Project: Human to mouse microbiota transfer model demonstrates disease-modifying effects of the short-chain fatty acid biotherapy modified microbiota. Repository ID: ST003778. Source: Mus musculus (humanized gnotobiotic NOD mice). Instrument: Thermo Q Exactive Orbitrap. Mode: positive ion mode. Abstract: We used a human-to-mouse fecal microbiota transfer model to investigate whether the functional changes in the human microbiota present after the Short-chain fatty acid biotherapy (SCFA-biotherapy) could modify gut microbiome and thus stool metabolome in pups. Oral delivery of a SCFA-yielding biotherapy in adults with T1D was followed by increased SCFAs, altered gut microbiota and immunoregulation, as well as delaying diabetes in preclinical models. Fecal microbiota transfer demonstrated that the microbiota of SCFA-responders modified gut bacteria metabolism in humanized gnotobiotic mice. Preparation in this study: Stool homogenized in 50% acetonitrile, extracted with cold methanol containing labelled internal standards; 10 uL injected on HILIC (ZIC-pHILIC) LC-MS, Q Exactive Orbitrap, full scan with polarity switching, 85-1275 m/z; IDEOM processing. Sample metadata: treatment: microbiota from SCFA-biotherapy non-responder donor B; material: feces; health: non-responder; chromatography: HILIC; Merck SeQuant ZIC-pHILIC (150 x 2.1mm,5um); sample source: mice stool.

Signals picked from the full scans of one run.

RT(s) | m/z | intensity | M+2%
930 | 148.0972 | 4.0e6 | -
930 | 310.1765 | 2.4e6 | -
930 | 345.1648 | 2.3e6 | -
930 | 110.0602 | 1.6e6 | -
930 | 163.0606 | 1.5e6 | -
930 | 265.1401 | 1.0e6 | -
930 | 145.0498 | 9.8e5 | -
931 | 253.1115 | 2.1e6 | -
931 | 234.0979 | 1.6e6 | -
931 | 295.1653 | 1.5e6 | -
931 | 469.2041 | 1.3e6 | -
931 | 327.1555 | 1.1e6 | -
931 | 208.1187 | 9.9e5 | -
932 | 280.1396 | 3.2e6 | -
932 | 291.1192 | 2.2e6 | -
932 | 175.1082 | 2.0e6 | -
932 | 367.1350 | 1.2e6 | -
932 | 367.1714 | 1.0e6 | -
933 | 212.6235 | 1.9e6 | -
933 | 415.1467 | 1.7e6 | -
933 | 260.0537 | 1.1e6 | -
933 | 362.1448 | 1.0e6 | -
934 | 129.0549 | 3.1e6 | -
934 | 403.1347 | 2.9e6 | -
934 | 111.0443 | 1.4e6 | -
935 | 319.1493 | 3.0e6 | -
935 | 233.1137 | 1.4e6 | -
935 | 318.1667 | 1.1e6 | -
935 | 343.1131 | 1.0e6 | -
936 | 219.0273 | 3.6e6 | -
936 | 220.0823 | 3.5e6 | -
936 | 205.1190 | 2.5e6 | -
936 | 406.2191 | 2.3e6 | -
936 | 283.1410 | 2.3e6 | -
936 | 254.0697 | 1.0e6 | -
937 | 416.2150 | 2.7e6 | -
937 | 281.1507 | 2.1e6 | -
937 | 184.0281 | 1.6e6 | -
937 | 333.1779 | 1.4e6 | -
937 | 191.0670 | 2.1e6 | -
